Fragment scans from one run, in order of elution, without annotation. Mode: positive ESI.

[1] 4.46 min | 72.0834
large (> 25 %): 72.086, 63.306, 61.362, 60.865, 59.240, 58.787, 57.837, 57.411, 57.058, 56.417, 56.058, 55.485, 55.132, 54.257, 51.026, 48.943, 44.981, 44.607, 42.514, 42.034, 41.028, 40.182

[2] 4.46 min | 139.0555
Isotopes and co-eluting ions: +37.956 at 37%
large (> 25 %): 93.050, 56.965
small (≤ 25 %): 126.098, 124.105, 121.043, 97.041, 96.069, 95.062, 86.888, 81.045, 69.007, 68.051, 67.030, 66.034, 54.944, 53.002, 51.963, 51.028, 47.014, 44.048, 42.002, 41.041

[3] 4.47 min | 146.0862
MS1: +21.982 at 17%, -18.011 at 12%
large (> 25 %): 86.061
small (≤ 25 %): 87.048, 69.037, 62.928, 56.966, 45.034, 44.013, 43.019, 41.042

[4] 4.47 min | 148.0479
large (> 25 %): 88.024, 74.006
small (≤ 25 %): 130.109, 120.015, 110.132, 106.965, 103.053, 102.004, 89.045, 86.061, 85.086, 79.943, 70.031, 69.015, 64.950, 62.981, 60.084, 58.067, 56.051, 46.999, 46.030, 45.036

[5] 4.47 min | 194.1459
large (> 25 %): 166.157, 159.950, 151.124, 149.045, 140.040, 137.863, 137.084, 134.107, 128.169, 122.103, 111.994, 111.031, 88.085, 87.043, 86.068, 82.013, 81.038, 73.022, 70.064, 66.001, 43.015, 41.042

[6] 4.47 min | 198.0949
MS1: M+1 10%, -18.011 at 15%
large (> 25 %): 138.071, 98.978, 96.058
small (≤ 25 %): 162.076, 156.081, 120.060, 116.988, 110.073, 71.951, 69.045, 68.052, 54.989

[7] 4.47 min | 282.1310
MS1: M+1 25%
large (> 25 %): 150.083, 98.976
small (≤ 25 %): 270.067, 240.997, 204.018, 176.005, 162.947, 138.073, 123.078, 120.058, 116.986, 115.068, 111.945, 110.073, 96.055, 86.869, 71.956, 69.045, 61.012, 56.965, 54.984, 40.952

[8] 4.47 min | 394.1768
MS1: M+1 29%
large (> 25 %): 377.281, 312.071, 256.982, 236.081, 214.961, 169.067, 98.976
small (≤ 25 %): 334.157, 274.981, 252.065, 227.052, 204.040, 198.987, 188.084, 176.071, 170.029, 153.064, 152.005, 147.088, 141.068, 136.074, 132.108

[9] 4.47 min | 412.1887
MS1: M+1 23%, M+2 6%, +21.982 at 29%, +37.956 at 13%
large (> 25 %): 286.038, 182.089, 165.059
small (≤ 25 %): 377.283, 376.171, 371.061, 334.154, 330.046, 328.045, 304.047, 269.130, 268.020, 251.111, 223.122, 222.927, 213.096, 169.067, 144.070, 136.080, 126.058, 116.074, 60.047

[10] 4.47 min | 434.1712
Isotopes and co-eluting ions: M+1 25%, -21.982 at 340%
large (> 25 %): 303.133, 286.041, 271.107
small (≤ 25 %): 352.049, 312.061, 289.015, 285.107, 284.970, 277.005, 270.060, 256.970, 253.088, 244.024, 243.044, 227.063, 223.116, 219.155, 182.085, 124.039, 60.048, 53.026, 45.036

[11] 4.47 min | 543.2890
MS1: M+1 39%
large (> 25 %): 376.171, 269.118
small (≤ 25 %): 394.189, 350.153, 348.189, 330.151, 284.754, 273.015, 271.098, 251.109, 231.123, 230.127, 223.122, 213.094, 182.092, 169.074, 144.063, 136.084, 132.110, 116.121, 86.100, 60.046

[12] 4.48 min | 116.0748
large (> 25 %): 70.068
small (≤ 25 %): 107.963, 89.987, 84.936, 81.919, 80.054, 78.932, 74.934, 72.058, 70.969, 69.083, 67.889, 66.071, 65.051, 59.048, 58.067, 57.036, 56.057, 53.006, 44.959, 43.030, 42.915

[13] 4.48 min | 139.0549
large (> 25 %): 121.044, 93.047, 56.966
small (≤ 25 %): 139.052, 132.936, 121.916, 111.062, 97.038, 95.067, 94.025, 82.054, 81.048, 70.033, 69.070, 68.053, 66.034, 49.931, 47.920, 46.012, 43.936, 43.010, 41.042

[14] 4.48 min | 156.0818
large (> 25 %): 142.954, 119.078, 118.072, 117.060, 113.109, 110.076, 95.063, 93.047, 91.054, 85.078, 83.064, 72.938, 68.052, 56.964, 56.050
small (≤ 25 %): 70.961, 70.071, 69.047, 66.030, 60.057, 55.931, 45.040

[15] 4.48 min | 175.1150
large (> 25 %): 72.083
small (≤ 25 %): 132.048, 130.071, 126.967, 108.021, 105.998, 104.051, 98.978, 88.025, 86.006, 83.059, 81.048, 76.001, 74.967, 72.941, 71.056, 70.065, 60.059, 57.060, 56.051, 55.056, 54.036

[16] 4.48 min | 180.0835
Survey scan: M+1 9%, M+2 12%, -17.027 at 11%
large (> 25 %): 138.069, 135.056, 96.059, 72.082, 56.966, 45.034
small (≤ 25 %): 157.034, 129.968, 121.077, 85.978, 79.958, 69.048, 61.012, 58.997, 55.057, 52.961, 50.998, 48.911, 45.994, 43.994, 42.035, 41.041

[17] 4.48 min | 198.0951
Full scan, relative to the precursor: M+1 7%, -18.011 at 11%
large (> 25 %): 138.071, 98.978, 96.058
small (≤ 25 %): 162.070, 156.081, 120.058, 110.073, 69.046, 54.986

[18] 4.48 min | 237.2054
large (> 25 %): 138.074, 125.077, 98.978, 96.059
small (≤ 25 %): 158.960, 156.081, 155.040, 154.886, 152.060, 133.035, 124.090, 121.086, 120.060, 116.994, 111.080, 110.072, 108.048, 88.050, 84.075, 83.060, 54.984, 52.930

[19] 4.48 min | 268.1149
large (> 25 %): 136.064
small (≤ 25 %): 223.988, 173.962, 162.026, 154.042, 149.027, 137.052, 136.929, 126.091, 124.012, 119.024, 98.976, 97.990, 97.026, 94.035, 86.100, 85.028, 73.035, 71.975, 59.048, 46.999, 43.016

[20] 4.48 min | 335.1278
large (> 25 %): 289.110, 204.038, 160.046, 128.053
small (≤ 25 %): 245.112, 243.103, 186.029, 176.076, 170.058, 165.027, 160.997, 159.100, 158.036, 147.020, 146.064, 136.067, 100.044, 91.057, 87.032, 72.962, 67.980, 56.965

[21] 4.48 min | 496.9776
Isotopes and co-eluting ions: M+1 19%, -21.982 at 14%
large (> 25 %): 414.969, 338.975, 335.126, 256.977, 204.046
small (≤ 25 %): 373.083, 371.721, 371.063, 370.885, 346.792, 289.115, 274.990, 248.213, 222.052, 197.989, 180.988, 176.046, 159.094, 150.083, 122.997, 102.973, 82.044

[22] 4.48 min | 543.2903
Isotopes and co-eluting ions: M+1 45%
large (> 25 %): 376.157, 350.140, 269.125, 182.081
small (≤ 25 %): 421.089, 394.174, 313.094, 311.071, 308.192, 307.334, 282.035, 266.217, 265.236, 256.977, 255.856, 242.120, 240.031, 213.096, 189.001, 132.109, 123.993, 60.044

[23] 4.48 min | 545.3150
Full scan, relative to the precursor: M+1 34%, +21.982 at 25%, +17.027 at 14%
large (> 25 %): 504.194, 504.011, 486.035, 357.199, 329.194, 269.125, 258.127, 251.117, 240.110
small (≤ 25 %): 328.037, 314.189, 288.160, 223.076, 221.157, 199.151, 189.122, 183.085, 182.969, 181.111, 157.098, 155.066, 154.827

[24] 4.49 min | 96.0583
large (> 25 %): 85.033, 83.014, 80.054, 79.051, 78.007, 73.922, 72.968, 70.957, 69.897, 68.051, 65.914, 57.961, 55.045, 54.006, 53.038, 51.915, 50.949, 50.076, 47.054, 44.951, 43.031, 41.039

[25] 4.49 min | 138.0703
large (> 25 %): 96.061, 94.067, 65.043, 42.035
small (≤ 25 %): 138.070, 102.038, 92.055, 90.071, 68.050, 67.058, 65.968, 62.954, 57.963, 57.022, 55.018, 54.012, 49.985, 46.054, 45.928, 43.928, 43.027, 40.994

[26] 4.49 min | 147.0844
large (> 25 %): 84.083, 64.926
small (≤ 25 %): 133.964, 130.036, 119.901, 119.062, 115.059, 114.026, 105.957, 91.059, 87.911, 87.065, 86.099, 56.966, 56.051, 54.944, 51.941, 47.906, 45.033, 43.914, 42.036, 41.023

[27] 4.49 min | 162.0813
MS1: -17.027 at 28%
large (> 25 %): 84.047, 56.050
small (≤ 25 %): 159.799, 140.028, 139.027, 130.050, 118.092, 116.074, 113.025, 102.062, 99.048, 98.064, 95.022, 91.064, 81.043, 72.061, 70.031, 64.930, 60.048, 59.074, 57.987, 41.042

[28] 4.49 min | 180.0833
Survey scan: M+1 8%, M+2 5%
large (> 25 %): 96.058, 56.964
small (≤ 25 %): 171.988, 163.056, 138.071, 134.099, 126.894, 122.844, 120.086, 117.837, 111.923, 97.994, 97.019, 84.051, 78.950, 69.047, 68.036, 51.977, 45.036, 43.020, 41.913, 40.926

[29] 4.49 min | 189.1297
large (> 25 %): 86.099
small (≤ 25 %): 161.056, 138.073, 130.095, 119.078, 114.878, 114.044, 112.114, 106.970, 103.926, 98.978, 90.058, 88.021, 84.082, 72.083, 70.066, 69.074, 58.066, 56.968, 56.028, 44.049, 43.009

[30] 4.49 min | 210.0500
large (> 25 %): 193.139, 170.840, 149.060, 147.955, 146.105, 126.066, 120.084, 100.012, 88.078, 87.047, 86.098, 85.011, 84.079, 83.979, 70.070, 69.072, 59.052, 55.981, 50.929, 45.977, 45.046, 41.039

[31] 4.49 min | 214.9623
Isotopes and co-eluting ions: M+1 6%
large (> 25 %): 70.066
small (≤ 25 %): 172.944, 154.937, 140.988, 131.950, 125.073, 112.925, 100.949, 98.978, 56.966, 54.985

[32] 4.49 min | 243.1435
large (> 25 %): 154.939, 102.973, 100.974, 98.976, 86.103, 84.048, 70.067
small (≤ 25 %): 238.972, 184.843, 172.952, 161.083, 157.161, 156.918, 155.851, 128.064, 116.956, 112.068, 98.011, 95.064, 72.082, 56.946, 54.986

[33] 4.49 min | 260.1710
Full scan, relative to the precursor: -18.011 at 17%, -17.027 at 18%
large (> 25 %): 98.978
small (≤ 25 %): 242.164, 147.085, 132.106, 130.055, 100.972, 86.099, 84.044, 83.063, 71.953

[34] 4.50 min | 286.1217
large (> 25 %): 204.040, 154.081, 98.978
small (≤ 25 %): 268.027, 241.015, 184.950, 173.098, 172.948, 160.048, 156.953, 154.940, 147.015, 138.070, 126.082, 124.045, 119.075, 118.072, 102.971, 86.098, 83.976, 70.069, 67.981

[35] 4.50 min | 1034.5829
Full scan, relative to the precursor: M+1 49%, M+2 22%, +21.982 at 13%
large (> 25 %): 1034.586
small (≤ 25 %): 265.850, 257.004, 240.117, 230.110, 213.983, 211.182, 210.770, 204.044, 199.082, 190.868, 182.924, 172.959, 170.046, 167.994, 154.935, 152.949, 130.840, 73.007, 68.050, 54.954, 41.975

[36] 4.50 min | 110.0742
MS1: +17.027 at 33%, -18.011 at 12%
large (> 25 %): 103.090, 94.071, 74.957, 73.085, 71.043, 70.026, 69.895, 67.990, 66.035, 65.004, 63.953, 59.951, 57.946, 55.969, 55.048, 54.941, 51.969, 50.907, 47.926, 45.900, 44.025, 42.034

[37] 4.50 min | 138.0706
large (> 25 %): 129.114, 121.043, 119.877, 113.994, 110.066, 98.061, 96.059, 95.069, 92.056, 71.965, 70.102, 68.025, 67.913, 67.040, 66.053, 65.043, 60.918, 56.039, 47.989, 46.907, 43.016, 42.033

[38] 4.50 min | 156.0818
large (> 25 %): 110.075, 93.047, 83.064, 56.966
small (≤ 25 %): 119.075, 118.068, 116.080, 111.041, 97.996, 96.947, 95.064, 85.081, 82.057, 81.049, 72.939, 70.959, 69.036, 68.052, 56.051, 52.908, 42.027, 41.041

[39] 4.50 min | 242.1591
large (> 25 %): 98.978
small (≤ 25 %): 196.117, 154.937, 148.911, 141.041, 140.928, 114.984, 112.924, 112.052, 111.006, 110.079, 101.950, 101.015, 99.983, 97.062, 95.063, 84.041, 83.000, 77.965, 71.954, 54.990, 43.996

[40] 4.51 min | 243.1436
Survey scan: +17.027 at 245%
large (> 25 %): 99.978, 98.976
small (≤ 25 %): 142.003, 141.016, 118.981, 112.958, 111.001, 104.111, 102.971, 100.981, 95.067, 92.973, 86.099, 84.052, 83.007, 73.951, 70.064, 68.056, 67.047, 56.968, 55.982, 54.986

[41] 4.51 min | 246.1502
large (> 25 %): 144.923, 112.927, 103.008, 98.976, 86.100, 85.033, 72.084, 55.056
small (≤ 25 %): 142.043, 141.108, 133.066, 110.014, 109.135, 92.944, 87.060, 84.003, 82.982, 79.046, 69.077, 67.980, 58.069, 46.065

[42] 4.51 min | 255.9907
large (> 25 %): 196.956, 172.942, 154.942, 154.069, 98.978
small (≤ 25 %): 214.975, 170.058, 155.974, 102.014, 101.027, 89.063, 86.098, 85.001, 84.048, 82.998, 80.996, 76.952, 72.083, 60.083, 56.972, 45.037, 44.058

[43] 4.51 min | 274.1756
large (> 25 %): 214.100, 180.994, 168.090, 156.046, 142.061, 124.048, 111.007, 98.980, 86.102, 85.034, 84.083, 82.999, 71.052
small (≤ 25 %): 95.045, 80.901, 77.939, 72.093, 71.954, 66.932, 60.945, 56.971, 52.047

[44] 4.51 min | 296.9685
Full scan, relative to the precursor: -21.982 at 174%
large (> 25 %): 214.959, 196.952
small (≤ 25 %): 174.059, 173.949, 173.074, 172.948, 171.944, 165.992, 159.098, 156.034, 154.937, 149.039, 121.994, 120.939, 120.087, 101.992, 98.978, 88.993, 86.098, 83.071, 81.071, 79.883

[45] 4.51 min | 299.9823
large (> 25 %): 214.965, 196.952, 154.937, 98.979
small (≤ 25 %): 270.938, 258.973, 257.976, 241.135, 240.997, 172.950, 170.055, 123.151, 116.074, 112.930, 100.977, 81.997, 79.045, 76.931, 70.067, 67.090, 56.966, 54.929

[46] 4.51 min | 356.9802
large (> 25 %): 257.981, 256.975, 254.945, 254.012, 244.129, 240.995, 228.051, 214.969, 199.007, 183.004, 176.918, 172.948, 170.051, 164.080, 155.077, 154.930, 154.043, 152.921, 152.009, 116.080, 98.979, 70.071

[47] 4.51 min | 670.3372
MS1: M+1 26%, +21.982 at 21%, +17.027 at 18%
large (> 25 %): 583.096, 509.414, 390.222, 362.224, 277.136, 268.172, 259.126, 233.173, 86.099
small (≤ 25 %): 281.137, 261.167, 193.893, 190.185, 178.860, 149.017, 136.835, 120.086, 116.112, 112.945, 91.042, 63.893, 55.999

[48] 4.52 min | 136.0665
large (> 25 %): 136.064, 119.039, 94.044
small (≤ 25 %): 119.878, 118.077, 112.937, 109.054, 92.029, 91.057, 77.042, 73.095, 68.924, 67.030, 65.042, 62.017, 51.059, 49.931, 49.066, 47.076, 46.949, 44.983, 43.024

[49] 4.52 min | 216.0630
large (> 25 %): 98.980, 71.069, 70.068
small (≤ 25 %): 201.118, 188.107, 170.095, 166.072, 157.142, 155.948, 143.960, 142.964, 136.067, 134.875, 119.035, 107.022, 99.987, 86.098, 84.007, 77.073, 69.054, 56.965, 54.986

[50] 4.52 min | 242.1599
large (> 25 %): 98.978
small (≤ 25 %): 209.152, 196.956, 166.034, 146.030, 141.045, 140.918, 140.008, 130.943, 111.008, 109.060, 101.948, 100.983, 99.980, 94.003, 83.064, 73.083, 71.956, 70.061, 56.964, 55.975, 54.986

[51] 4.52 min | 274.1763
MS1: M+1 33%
large (> 25 %): 214.096, 168.096, 153.079, 98.978, 86.098, 71.051
small (≤ 25 %): 274.177, 179.035, 162.070, 156.025, 155.068, 145.035, 144.034, 142.068, 128.070, 126.985, 124.054, 112.998, 111.016, 85.030, 82.998, 56.967

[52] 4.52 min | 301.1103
large (> 25 %): 170.055, 153.029, 142.059, 140.043, 123.061, 98.976
small (≤ 25 %): 283.148, 198.987, 188.059, 155.944, 130.934, 124.051, 108.010, 106.951, 101.968, 84.962, 83.976, 82.985, 81.048, 72.962, 70.067, 56.968

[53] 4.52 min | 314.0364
large (> 25 %): 254.947, 248.915, 214.969, 200.984, 196.946, 184.072, 170.055, 138.055, 137.054, 136.080, 98.982
small (≤ 25 %): 150.062, 131.065, 127.987, 123.058, 112.924, 104.118, 95.052, 86.939, 86.098, 71.073, 46.058

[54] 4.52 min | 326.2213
large (> 25 %): 285.181, 243.995, 226.015, 225.019, 213.133, 199.985, 198.989, 154.077, 86.098, 70.067
small (≤ 25 %): 179.957, 152.045, 143.940, 132.105, 126.077, 117.091, 112.927, 104.081, 98.983, 88.041, 57.929, 57.068

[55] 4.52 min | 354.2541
large (> 25 %): 354.257, 313.084, 256.982, 205.049, 199.987, 187.083, 156.078, 86.100, 72.081
small (≤ 25 %): 208.886, 203.045, 198.975, 190.086, 187.999, 182.085, 175.983, 145.058, 122.096, 110.079, 98.976, 92.942, 62.929

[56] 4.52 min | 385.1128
large (> 25 %): 326.011, 325.055, 312.058, 309.121, 295.199, 286.028, 271.952, 271.058, 269.019, 267.034, 244.925, 240.907, 240.116, 239.007, 236.991, 230.901, 185.143, 156.081, 155.087, 111.085, 95.007, 72.080

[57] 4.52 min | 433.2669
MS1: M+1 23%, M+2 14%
large (> 25 %): 433.262, 332.056, 288.028, 286.043, 260.209, 244.024, 242.190, 147.126, 129.108, 86.098, 84.086
small (≤ 25 %): 256.975, 251.111, 225.169, 215.183, 214.956, 191.918, 174.062, 130.084, 115.103, 104.062, 98.985

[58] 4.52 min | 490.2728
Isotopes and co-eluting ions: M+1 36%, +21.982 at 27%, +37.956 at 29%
large (> 25 %): 433.274, 433.128, 430.094, 298.949, 286.121, 258.789, 258.064, 257.178, 256.977, 249.117, 240.116, 231.110, 214.170, 201.038, 197.133, 143.048, 134.094, 132.108, 111.842, 103.080, 86.096, 72.087

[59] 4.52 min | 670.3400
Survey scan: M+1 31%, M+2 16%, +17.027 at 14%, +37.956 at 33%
large (> 25 %): 626.284, 625.996, 612.232, 610.293, 610.071, 609.571, 582.004, 575.185, 539.069, 513.402, 436.498, 433.441, 390.230, 362.232, 356.116, 349.945, 293.353, 281.132, 277.133, 267.282, 259.122, 120.089

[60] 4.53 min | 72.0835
large (> 25 %): 72.083, 63.418, 63.175, 62.652, 61.720, 60.625, 59.778, 59.321, 58.518, 58.393, 58.077, 57.865, 57.218, 57.061, 55.945, 55.060, 52.512, 47.914, 44.013, 43.021, 41.826, 40.932

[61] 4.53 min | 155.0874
large (> 25 %): 95.062
small (≤ 25 %): 137.074, 129.909, 121.036, 120.079, 119.073, 118.881, 117.152, 116.892, 113.048, 110.940, 109.078, 99.019, 96.066, 81.043, 71.944, 69.963, 68.054, 56.962, 56.050, 46.998, 43.017

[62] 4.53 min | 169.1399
large (> 25 %): 134.066, 96.045
small (≤ 25 %): 152.079, 124.076, 121.087, 110.095, 109.039, 106.067, 104.971, 102.860, 98.044, 95.063, 84.047, 80.047, 79.056, 78.037, 69.967, 69.088, 68.050, 57.072, 54.937, 43.020

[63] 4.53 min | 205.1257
large (> 25 %): 146.064, 144.085, 118.066, 72.083
small (≤ 25 %): 170.076, 163.972, 159.096, 155.063, 143.076, 142.073, 134.060, 132.083, 130.067, 117.060, 115.059, 96.047, 91.054, 84.998, 60.047, 58.979, 57.056, 55.057

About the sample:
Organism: Homo sapiens
Instrument: ABI Sciex 6600 TripleTOF
Study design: Untargeted metabolomics of MCF-7 breast cancer cells comparing control cells with YEATS4 knockdown cells. The study tests how this histone crotonylation reader affects fatty acid metabolism. Pooled QC samples were also run.
Preparation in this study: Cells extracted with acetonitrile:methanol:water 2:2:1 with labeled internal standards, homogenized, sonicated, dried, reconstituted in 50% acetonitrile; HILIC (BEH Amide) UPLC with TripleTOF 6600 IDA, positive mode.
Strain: MCF-7
Genotype: YEATS9 knockdown
Material: breast cancer cells
Run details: sample source: MCF-7 cell
Dataset: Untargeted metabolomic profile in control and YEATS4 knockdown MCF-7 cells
